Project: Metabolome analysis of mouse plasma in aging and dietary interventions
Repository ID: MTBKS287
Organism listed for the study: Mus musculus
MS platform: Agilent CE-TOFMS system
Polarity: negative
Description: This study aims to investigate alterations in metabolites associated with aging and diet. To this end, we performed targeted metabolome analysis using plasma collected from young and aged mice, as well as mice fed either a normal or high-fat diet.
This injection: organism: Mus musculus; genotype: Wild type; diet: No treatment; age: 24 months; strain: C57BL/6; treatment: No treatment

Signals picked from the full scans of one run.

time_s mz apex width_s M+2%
571 61.258 2.2e3 7 -
571 60.668 3.2e3 5 -
571 120.984 2.3e3 3 -
571 91.036 1.9e3 3 -
571 77.023 1.5e3 3 -
573 92.442 2.5e3 5 -
573 61.664 1.6e3 4 -
573 61.090 3.2e3 20 -
574 118.186 2.1e3 3 -
575 58.892 4.1e3 6 -
575 92.269 3.8e3 18 -
575 61.163 2.4e3 8 -
575 60.261 5.8e3 7 -
575 118.927 2.0e3 6 -
575 61.373 1.9e3 7 -
576 137.048 2.1e3 9 -
577 121.573 1.7e3 7 -
577 59.980 1.5e4 5 -
577 120.210 7.1e3 9 -
577 120.895 2.5e3 7 -
577 155.004 1.8e3 42 -
578 120.767 2.8e3 7 -
578 60.836 2.8e3 5 -
578 118.654 1.8e3 6 -
578 61.628 1.7e3 5 -
579 119.809 9.3e3 3 -
579 58.696 4.2e3 5 -
579 118.299 1.9e3 5 -
579 92.191 4.9e3 10 -
579 152.064 1.9e3 6 -
579 150.048 1.7e3 19 -
580 58.834 4.1e3 5 -
580 118.262 2.0e3 5 -
580 61.738 1.5e3 5 -
581 59.983 1.7e4 30 -
581 92.219 4.4e3 7 -
581 60.474 4.1e3 11 -
581 124.036 2.4e3 15 -
581 60.963 2.5e3 5 -
581 65.998 1.6e3 14 -
583 119.962 6.5e3 4 -
583 120.645 3.3e3 8 -
583 144.996 1.9e3 14 -
585 59.869 8.7e3 3 -
585 92.162 5.9e3 17 -
585 59.950 7.8e3 9 -
585 61.145 2.6e3 6 -
585 118.819 1.5e3 9 -
587 60.591 3.6e3 11 -
587 91.036 2.4e3 7 -
587 61.090 3.1e3 11 -
588 61.108 3.2e3 11 -
588 61.500 1.7e3 6 -
589 58.874 4.0e3 5 -
589 92.403 2.8e3 9 -
589 61.724 1.5e3 6 -
589 59.980 1.6e4 6 -
590 60.166 7.3e3 9 -
590 92.314 3.3e3 5 -
590 118.844 1.6e3 5 -
591 103.005 6.2e3 3 -
591 58.660 4.1e3 4 -
591 58.919 4.1e3 8 -
592 121.528 1.6e3 6 -
593 194.989 2.0e3 6 -
593 119.931 6.9e3 5 -
593 118.667 1.7e3 4 -
595 58.830 4.4e3 10 -
595 60.904 2.6e3 5 -
595 61.154 2.5e3 6 -
595 123.992 1.9e3 8 -
595 118.933 1.9e3 6 -
595 150.049 1.6e3 4 -
597 118.198 2.0e3 7 -
597 118.565 1.9e3 11 -
597 122.036 2.5e3 4 -
598 60.211 6.2e3 7 -
598 58.812 4.3e3 3 -
598 123.990 1.9e3 13 -
598 118.427 1.8e3 4 -
599 92.147 1.1e4 10 -
599 119.689 1.1e4 4 -
599 92.292 4.0e3 12 -
599 91.037 1.6e3 5 -
599 61.751 1.5e3 6 -
599 120.613 3.3e3 7 -
599 152.060 1.9e3 62 -
599 61.509 1.8e3 4 -
600 59.983 1.7e4 15 -
600 120.371 4.7e3 7 -
600 118.016 1.8e3 9 -
601 191.020 7.1e3 3 -
601 120.831 2.8e3 3 -
601 666.025 1.5e3 25 -
601 91.004 5.5e3 82 -
601 194.984 2.2e3 8 -
601 121.561 1.7e3 7 -
602 173.009 1.3e4 3 -
602 120.173 7.1e3 6 -
602 118.148 2.0e3 5 -
603 62.029 2.5e3 7 -
604 60.659 3.4e3 5 -
604 58.481 2.0e3 5 -
604 61.765 1.6e3 7 -
605 120.511 3.8e3 7 -
605 144.996 2.1e3 27 -
605 61.263 2.3e3 5 -
606 60.093 1.0e4 60 -
606 92.269 3.5e3 5 -
606 92.448 2.2e3 3 -
606 118.249 2.0e3 5 -
606 121.650 1.6e3 7 -
607 124.036 2.3e3 8 -
607 121.214 2.2e3 5 -
607 60.618 3.5e3 7 -
607 60.872 2.7e3 7 -
607 61.245 2.3e3 5 -
607 137.048 2.1e3 24 -
609 119.822 8.2e3 6 -
609 58.767 4.2e3 7 -
609 59.979 1.5e4 4 -
609 60.166 6.9e3 13 -
609 61.550 1.7e3 5 -
610 210.010 9.3e3 5 -
610 60.265 5.6e3 5 -
610 58.847 4.0e3 5 -
610 104.000 2.7e3 5 -
610 682.022 1.8e3 72 -
611 60.500 4.0e3 5 -
611 121.144 2.6e3 5 -
611 118.445 1.9e3 5 -
612 119.988 6.0e3 6 -
613 60.121 8.8e3 4 -
613 120.358 4.8e3 11 -
613 121.650 1.5e3 6 -
613 99.008 5.7e3 3 -
613 94.996 2.1e3 6 -
614 120.568 3.6e3 7 -
615 118.984 1.7e3 5 -
616 92.229 4.4e3 5 -
616 60.918 2.6e3 10 -
617 150.048 1.7e3 12 -
617 666.023 1.5e3 14 -
617 60.936 2.5e3 5 -
617 123.990 1.9e3 5 -
618 61.372 1.9e3 8 -
619 92.191 4.8e3 9 -
619 77.022 1.6e3 5 -
619 106.022 1.9e3 12 -
620 60.627 3.6e3 5 -
620 96.974 2.0e3 19 -
621 137.048 1.9e3 15 -
621 61.596 1.6e3 5 -
621 94.991 2.4e3 51 -
621 61.619 1.7e3 5 -
622 92.133 1.1e4 21 -
622 60.117 8.8e3 5 -
622 59.860 8.7e3 5 -
622 92.162 5.8e3 11 -
623 119.561 1.5e4 8 -
623 60.577 3.7e3 5 -
623 117.965 1.5e3 5 -
623 61.359 2.1e3 5 -
623 123.993 1.8e3 5 -
624 121.419 2.0e3 5 -
626 119.930 7.0e3 9 -
626 60.184 6.9e3 82 -
626 144.991 2.2e3 9 -
627 121.143 3.0e3 5 -
627 121.445 1.8e3 3 -
627 59.810 9.8e3 5 -
628 60.365 5.0e3 4 -
629 117.986 1.7e3 6 -
629 121.201 2.3e3 8 -
630 120.574 3.6e3 5 -
630 118.325 1.9e3 3 -
630 152.064 1.9e3 7 -
630 123.990 1.8e3 8 -
631 60.790 3.0e3 8 -
631 194.984 2.3e3 33 -
631 118.066 1.8e3 7 -
631 61.491 1.7e3 5 -
632 60.487 4.2e3 6 -
632 58.489 2.2e3 9 -
632 106.021 1.9e3 11 -
633 92.133 1.1e4 8 -
633 145.013 7.8e3 3 -
633 60.292 5.5e3 5 -
633 60.464 4.3e3 4 -
633 58.615 3.6e3 6 -
633 58.580 3.2e3 7 -
634 59.684 1.4e4 6 -
634 60.093 1.0e4 17 -
634 60.510 4.2e3 6 -
634 60.736 3.1e3 11 -
634 92.470 2.2e3 7 -
634 137.048 2.0e3 8 -
635 77.993 3.6e3 5 -
635 60.166 6.9e3 14 -
635 77.023 1.8e3 5 -
635 61.683 1.7e3 11 -
636 60.148 7.1e3 5 -
636 92.442 2.4e3 6 -
637 92.147 1.0e4 8 -
637 60.121 8.6e3 5 -
637 150.048 1.6e3 13 -
637 119.968 6.7e3 7 -
637 60.582 3.7e3 5 -
637 150.044 1.6e3 15 -
638 61.322 2.0e3 4 -
639 92.672 1.5e3 4 -
639 121.714 1.5e3 7 -
640 58.887 4.3e3 6 -
641 60.256 6.1e3 5 -
641 60.474 4.1e3 5 -
641 61.268 2.2e3 6 -
641 61.227 2.2e3 5 -
641 61.381 2.0e3 11 -
642 60.338 5.2e3 7 -
643 92.314 3.3e3 5 -
643 60.691 3.2e3 7 -
643 121.490 1.9e3 7 -
643 118.857 1.5e3 5 -
644 119.873 7.8e3 9 -
645 120.173 7.4e3 11 -
645 121.458 1.8e3 6 -
645 59.761 1.1e4 6 -
647 150.048 1.7e3 10 -
647 666.026 1.5e3 67 -
647 61.842 1.5e3 6 -
647 92.133 1.1e4 7 -
647 96.974 2.0e3 32 -
648 120.504 3.9e3 7 -
649 120.274 5.4e3 7 -
649 60.564 3.6e3 9 -
649 59.983 1.5e4 10 -
649 60.854 2.7e3 7 -
649 118.211 2.0e3 8 -
649 61.701 1.6e3 6 -
650 119.900 7.9e3 9 -
650 58.669 4.1e3 7 -
652 60.166 6.9e3 7 -
652 58.643 4.0e3 5 -
652 61.113 2.7e3 5 -
652 61.350 2.0e3 5 -
652 118.927 1.8e3 3 -
652 155.000 1.6e3 10 -
653 119.931 7.0e3 4 -
653 60.207 6.4e3 5 -
653 91.035 2.2e3 16 -
653 120.971 2.4e3 8 -
654 59.980 1.6e4 18 -
654 58.499 2.3e3 5 -
654 92.683 1.5e3 3 -
655 59.761 1.1e4 6 -
655 58.910 3.8e3 7 -
655 92.392 2.7e3 8 -
655 124.036 2.5e3 46 -
655 118.850 1.6e3 7 -
656 59.654 1.5e4 7 -
656 118.971 1.7e3 5 -
658 59.743 1.1e4 7 -
658 120.921 2.6e3 5 -
658 118.306 2.0e3 5 -
658 118.041 2.0e3 4 -
658 123.994 1.9e3 20 -
659 58.968 4.6e3 7 -
659 92.370 2.9e3 6 -
659 60.166 6.8e3 3 -
659 92.191 5.0e3 26 -
660 119.562 1.5e4 6 -
660 58.919 4.0e3 3 -
661 121.143 2.6e3 7 -
661 106.021 2.0e3 37 -
661 117.979 1.6e3 5 -
661 60.184 6.8e3 9 -
661 61.222 2.5e3 5 -
661 137.048 2.0e3 32 -
662 60.130 9.1e3 7 -
662 58.821 4.3e3 9 -
662 91.034 2.2e3 7 -
662 118.934 1.8e3 8 -
662 77.024 1.8e3 19 -
662 118.965 1.7e3 5 -
662 121.651 1.6e3 7 -
663 119.861 7.7e3 6 -
663 124.032 1.9e3 7 -
663 682.023 1.7e3 24 -
664 60.292 5.6e3 4 -
665 60.528 4.0e3 6 -
665 60.936 2.5e3 7 -
665 123.990 2.3e3 17 -
665 61.340 2.0e3 5 -
665 60.234 6.1e3 4 -
665 92.426 2.6e3 5 -
666 92.291 3.4e3 6 -
666 61.249 2.3e3 6 -
666 61.710 1.6e3 5 -
667 120.307 5.2e3 6 -
667 92.147 1.1e4 8 -
667 120.850 3.0e3 8 -
668 58.551 3.1e3 5 -
668 61.268 2.2e3 7 -
669 59.914 7.7e3 3 -
669 118.451 1.8e3 7 -
669 120.275 5.4e3 8 -
670 60.093 1.0e4 30 -
670 118.958 1.8e3 7 -
671 152.059 1.9e3 47 -
671 61.090 3.1e3 5 -
671 118.376 2.0e3 6 -
672 60.184 6.9e3 5 -
672 118.768 1.6e3 5 -
673 58.941 4.7e3 9 -
673 58.803 4.1e3 5 -
673 120.677 3.2e3 4 -
673 120.767 3.1e3 7 -
673 122.042 2.7e3 4 -
674 121.227 2.3e3 8 -
674 118.211 2.0e3 8 -
674 92.605 1.7e3 6 -
674 137.044 1.6e3 3 -
675 92.133 1.1e4 4 -
675 92.314 3.2e3 6 -
675 118.350 1.9e3 8 -
675 120.536 3.8e3 5 -
675 61.172 2.4e3 6 -
675 118.426 1.8e3 3 -
675 65.999 1.5e3 61 -
677 129.966 2.5e3 5 -
677 78.959 1.2e4 6 -
677 156.990 1.1e4 5 -
677 119.772 9.1e3 5 -
678 58.803 4.2e3 3 -
679 60.356 5.1e3 5 -
679 120.626 3.2e3 5 -
679 118.857 1.6e3 3 -
680 120.670 3.4e3 6 -
681 131.033 3.5e3 3 -
681 61.090 3.2e3 9 -
681 124.036 2.2e3 17 -
681 61.455 1.9e3 5 -
681 60.093 1.0e4 57 -
681 118.084 1.9e3 5 -
682 59.923 7.9e3 5 -
683 119.835 8.5e3 10 -
683 60.166 7.3e3 33 -
683 60.500 4.1e3 6 -
683 60.849 2.8e3 9 -
683 121.496 1.8e3 9 -
683 61.564 1.7e3 6 -
684 60.383 5.0e3 10 -
684 60.700 3.4e3 3 -
684 121.143 2.7e3 5 -
684 124.031 1.8e3 4 -
685 123.994 2.1e3 29 -
685 137.048 2.0e3 12 -
685 60.148 7.7e3 5 -
685 92.162 5.7e3 5 -
685 194.984 2.2e3 12 -
686 59.980 1.6e4 9 -
686 92.133 1.1e4 5 -
686 58.968 4.3e3 5 -
686 60.722 3.1e3 7 -
686 120.716 3.0e3 5 -
687 61.464 1.9e3 7 -
687 121.708 1.5e3 7 -
687 118.305 2.0e3 5 -
688 94.015 4.9e3 63 -
688 120.984 2.4e3 6 -
689 77.022 1.6e3 3 -
689 58.647 3.9e3 7 -
689 121.394 1.9e3 6 -
690 60.351 5.0e3 5 -
691 59.824 9.7e3 5 -
691 60.673 3.4e3 3 -
691 120.952 2.4e3 7 -
691 118.933 1.9e3 15 -
691 59.842 9.4e3 5 -
691 123.989 1.9e3 12 -
692 92.336 3.1e3 5 -
692 92.392 2.7e3 5 -
692 94.991 2.0e3 38 -
692 121.375 1.9e3 8 -
693 121.253 2.2e3 6 -
693 194.989 2.2e3 12 -
693 137.043 2.0e3 5 -
693 59.983 1.6e4 8 -
693 58.896 4.2e3 5 -
694 60.184 6.9e3 35 -
694 60.646 3.4e3 11 -
694 118.927 1.7e3 12 -
695 60.347 5.3e3 5 -
695 60.863 2.8e3 5 -
695 121.247 2.1e3 7 -
695 155.004 1.9e3 94 -
695 294.982 1.7e3 57 -
695 150.048 1.7e3 13 -
696 92.191 4.5e3 3 -
697 152.060 1.7e3 18 -
